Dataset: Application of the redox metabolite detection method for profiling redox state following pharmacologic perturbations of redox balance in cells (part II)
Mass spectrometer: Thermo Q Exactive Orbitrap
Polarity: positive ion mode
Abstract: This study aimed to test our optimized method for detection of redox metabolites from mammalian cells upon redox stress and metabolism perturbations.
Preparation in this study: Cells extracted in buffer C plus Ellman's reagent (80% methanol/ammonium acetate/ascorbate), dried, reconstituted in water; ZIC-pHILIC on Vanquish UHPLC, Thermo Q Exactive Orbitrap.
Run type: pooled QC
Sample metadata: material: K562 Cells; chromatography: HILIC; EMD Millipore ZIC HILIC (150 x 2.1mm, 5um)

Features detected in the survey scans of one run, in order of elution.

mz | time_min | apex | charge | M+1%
158.165 | 3.00 | 1.8e5 | - | -
158.035 | 3.00 | 1.8e5 | - | -
488.357 | 3.00 | 1.6e5 | - | -
333.334 | 3.00 | 1.5e5 | - | -
208.169 | 3.00 | 1.5e5 | - | -
476.394 | 3.00 | 1.4e5 | - | -
79.010 | 3.00 | 1.2e5 | - | -
811.665 | 3.00 | 1.2e5 | - | -
772.584 | 3.00 | 1.0e5 | - | -
203.183 | 3.00 | 9.9e4 | - | -
416.355 | 3.00 | 9.4e4 | - | -
285.180 | 3.00 | 9.3e4 | - | -
273.253 | 3.00 | 8.8e4 | - | -
172.133 | 3.00 | 8.5e4 | - | -
74.079 | 3.00 | 7.9e4 | - | -
140.126 | 3.00 | 7.8e4 | - | -
417.020 | 3.03 | 4.8e5 | 1 | 27
190.050 | 3.03 | 3.3e5 | - | -
428.274 | 3.03 | 2.9e5 | - | -
228.232 | 3.03 | 2.3e5 | - | -
171.138 | 3.03 | 2.2e5 | - | -
372.065 | 3.03 | 2.1e5 | - | -
279.101 | 3.03 | 2.1e5 | - | -
560.469 | 3.03 | 2.1e5 | - | -
124.052 | 3.03 | 2.1e5 | - | -
358.232 | 3.03 | 2.1e5 | - | -
154.044 | 3.03 | 2.0e5 | - | -
129.075 | 3.03 | 1.9e5 | - | -
227.175 | 3.03 | 1.8e5 | - | -
421.334 | 3.03 | 1.8e5 | - | -
198.127 | 3.03 | 1.7e5 | - | -
183.078 | 3.03 | 1.3e5 | - | -
304.248 | 3.03 | 1.3e5 | - | -
284.934 | 3.03 | 1.2e5 | - | -
718.536 | 3.03 | 1.1e5 | - | -
119.089 | 3.03 | 1.0e5 | - | -
330.165 | 3.03 | 9.9e4 | - | -
415.042 | 3.03 | 8.9e4 | - | -
336.325 | 3.03 | 8.4e4 | - | -
286.212 | 3.03 | 8.0e4 | - | -
701.557 | 3.03 | 7.6e4 | - | -
719.575 | 3.03 | 7.6e4 | - | -
265.179 | 3.03 | 7.4e4 | - | -
155.106 | 3.03 | 7.3e4 | - | -
88.076 | 3.07 | 3.9e5 | - | -
431.383 | 3.07 | 3.8e5 | - | -
128.953 | 3.07 | 3.6e5 | - | -
263.095 | 3.07 | 3.2e5 | - | -
194.084 | 3.07 | 2.6e5 | - | -
159.149 | 3.07 | 2.1e5 | - | -
371.100 | 3.07 | 1.5e5 | - | -
171.185 | 3.07 | 1.5e5 | - | -
149.013 | 3.07 | 1.5e5 | - | -
250.999 | 3.07 | 1.4e5 | - | -
192.138 | 3.07 | 1.3e5 | - | -
103.955 | 3.07 | 1.3e5 | - | -
132.102 | 3.07 | 1.2e5 | - | -
460.268 | 3.07 | 1.2e5 | - | -
465.376 | 3.07 | 1.2e5 | - | -
177.113 | 3.07 | 1.0e5 | - | -
111.092 | 3.07 | 9.5e4 | - | -
492.404 | 3.07 | 9.1e4 | - | -
212.143 | 3.07 | 8.8e4 | - | -
193.143 | 3.07 | 6.2e4 | - | -
268.175 | 3.11 | 2.3e5 | - | -
340.267 | 3.11 | 2.3e5 | - | -
252.109 | 3.11 | 1.8e5 | - | -
74.099 | 3.11 | 1.5e5 | - | -
170.092 | 3.11 | 1.4e5 | - | -
219.174 | 3.11 | 1.4e5 | - | -
314.195 | 3.11 | 8.3e4 | - | -
364.136 | 3.11 | 8.2e4 | - | -
90.091 | 3.11 | 7.7e4 | - | -
282.221 | 3.11 | 7.7e4 | - | -
383.399 | 3.14 | 1.5e5 | - | -
86.060 | 3.14 | 8.3e4 | - | -
84.619 | 3.14 | 4.3e4 | - | -
399.027 | 3.18 | 2.7e5 | - | -
129.138 | 3.18 | 2.4e5 | - | -
400.121 | 3.18 | 1.0e5 | - | -
211.199 | 3.18 | 9.9e4 | - | -
488.300 | 3.18 | 8.9e4 | - | -
158.117 | 3.18 | 8.7e4 | - | -
330.008 | 3.18 | 8.1e4 | - | -
377.045 | 3.18 | 8.0e4 | - | -
128.070 | 3.18 | 7.9e4 | - | -
141.066 | 3.18 | 7.2e4 | - | -
429.278 | 3.18 | 7.2e4 | - | -
226.159 | 3.18 | 6.6e4 | - | -
169.133 | 3.18 | 6.2e4 | - | -
415.000 | 3.18 | 6.1e4 | - | -
785.585 | 3.18 | 6.1e4 | - | -
169.170 | 3.18 | 6.0e4 | - | -
354.284 | 3.18 | 5.4e4 | - | -
170.117 | 3.18 | 5.3e4 | - | -
169.122 | 3.18 | 5.3e4 | - | -
220.133 | 3.18 | 5.2e4 | - | -
124.112 | 3.18 | 5.1e4 | - | -
193.170 | 3.18 | 5.0e4 | - | -
736.574 | 3.18 | 4.7e4 | - | -
479.944 | 3.22 | 2.5e5 | - | -
482.905 | 3.22 | 1.8e5 | - | -
123.040 | 3.22 | 1.3e5 | - | -
506.984 | 3.22 | 8.6e4 | - | -
211.169 | 3.22 | 6.1e4 | - | -
154.086 | 3.22 | 5.7e4 | - | -
126.066 | 3.22 | 5.2e4 | - | -
132.065 | 3.22 | 4.8e4 | - | -
167.106 | 3.22 | 4.5e4 | - | -
181.122 | 3.22 | 4.3e4 | - | -
290.123 | 3.25 | 2.4e5 | - | -
504.887 | 3.25 | 1.8e5 | - | -
272.112 | 3.25 | 9.2e4 | - | -
239.175 | 3.25 | 5.8e4 | - | -
768.586 | 3.25 | 5.4e4 | - | -
399.346 | 3.25 | 5.0e4 | - | -
130.086 | 3.25 | 4.9e4 | - | -
238.199 | 3.25 | 4.6e4 | - | -
156.138 | 3.25 | 4.2e4 | - | -
416.373 | 3.25 | 3.4e4 | - | -
269.138 | 3.29 | 1.6e5 | - | -
234.133 | 3.29 | 1.2e5 | - | -
147.168 | 3.29 | 1.2e5 | - | -
244.154 | 3.29 | 1.2e5 | - | -
113.071 | 3.29 | 1.0e5 | - | -
164.067 | 3.29 | 7.5e4 | - | -
188.175 | 3.29 | 6.9e4 | - | -
350.326 | 3.29 | 6.5e4 | - | -
834.598 | 3.29 | 5.6e4 | - | -
570.456 | 3.29 | 5.1e4 | - | -
374.924 | 3.29 | 5.1e4 | - | -
117.138 | 3.29 | 5.0e4 | - | -
434.334 | 3.29 | 4.8e4 | - | -
387.104 | 3.29 | 4.1e4 | - | -
172.097 | 3.32 | 7.4e4 | - | -
444.331 | 3.32 | 7.1e4 | - | -
284.206 | 3.32 | 6.7e4 | - | -
265.179 | 3.32 | 6.5e4 | - | -
207.159 | 3.32 | 6.0e4 | - | -
242.284 | 3.32 | 6.0e4 | - | -
705.582 | 3.32 | 4.9e4 | - | -
250.188 | 3.32 | 4.8e4 | - | -
806.567 | 3.32 | 4.6e4 | - | -
204.123 | 3.36 | 7.7e4 | - | -
127.039 | 3.36 | 6.4e4 | - | -
126.128 | 3.36 | 5.2e4 | - | -
494.897 | 3.40 | 1.0e5 | - | -
459.415 | 3.40 | 9.8e4 | - | -
234.185 | 3.40 | 9.1e4 | - | -
172.152 | 3.40 | 8.8e4 | - | -
147.076 | 3.40 | 7.3e4 | - | -
171.100 | 3.40 | 5.9e4 | - | -
414.168 | 3.40 | 5.7e4 | - | -
283.175 | 3.40 | 5.6e4 | - | -
446.347 | 3.40 | 5.6e4 | - | -
342.300 | 3.40 | 4.7e4 | - | -
811.666 | 3.40 | 3.7e4 | - | -
74.094 | 3.43 | 1.4e5 | - | -
391.072 | 3.43 | 1.3e5 | - | -
620.435 | 3.43 | 1.1e5 | - | -
415.211 | 3.43 | 9.6e4 | - | -
245.149 | 3.43 | 8.8e4 | - | -
488.889 | 3.43 | 8.2e4 | - | -
684.201 | 3.43 | 7.2e4 | - | -
273.184 | 3.43 | 7.1e4 | - | -
153.066 | 3.43 | 5.7e4 | - | -
400.305 | 3.43 | 4.8e4 | - | -
772.582 | 3.43 | 4.7e4 | - | -
505.981 | 3.47 | 3.8e5 | - | -
241.154 | 3.47 | 1.2e5 | - | -
513.356 | 3.47 | 1.2e5 | - | -
167.081 | 3.47 | 1.1e5 | - | -
331.108 | 3.47 | 9.3e4 | - | -
147.091 | 3.47 | 8.3e4 | - | -
394.352 | 3.47 | 7.1e4 | - | -
154.061 | 3.47 | 6.7e4 | - | -
212.106 | 3.47 | 5.8e4 | - | -
561.473 | 3.47 | 5.4e4 | - | -
710.590 | 3.47 | 4.6e4 | - | -
375.098 | 3.50 | 4.7e5 | - | -
137.046 | 3.50 | 4.7e5 | - | -
709.195 | 3.50 | 1.6e5 | - | -
74.099 | 3.50 | 1.3e5 | - | -
229.154 | 3.50 | 1.2e5 | - | -
803.040 | 3.50 | 1.2e5 | - | -
477.151 | 3.50 | 9.6e4 | - | -
432.387 | 3.50 | 9.5e4 | - | -
910.846 | 3.50 | 8.7e4 | - | -
89.060 | 3.50 | 7.0e4 | - | -
137.107 | 3.50 | 6.4e4 | - | -
738.622 | 3.50 | 6.0e4 | - | -
167.106 | 3.50 | 5.7e4 | - | -
663.452 | 3.50 | 5.5e4 | - | -
774.633 | 3.50 | 5.2e4 | - | -
468.298 | 3.50 | 4.9e4 | - | -
121.039 | 3.54 | 1.8e5 | - | -
139.050 | 3.54 | 1.6e5 | - | -
922.839 | 3.54 | 1.1e5 | - | -
172.169 | 3.54 | 1.0e5 | - | -
257.153 | 3.54 | 1.0e5 | - | -
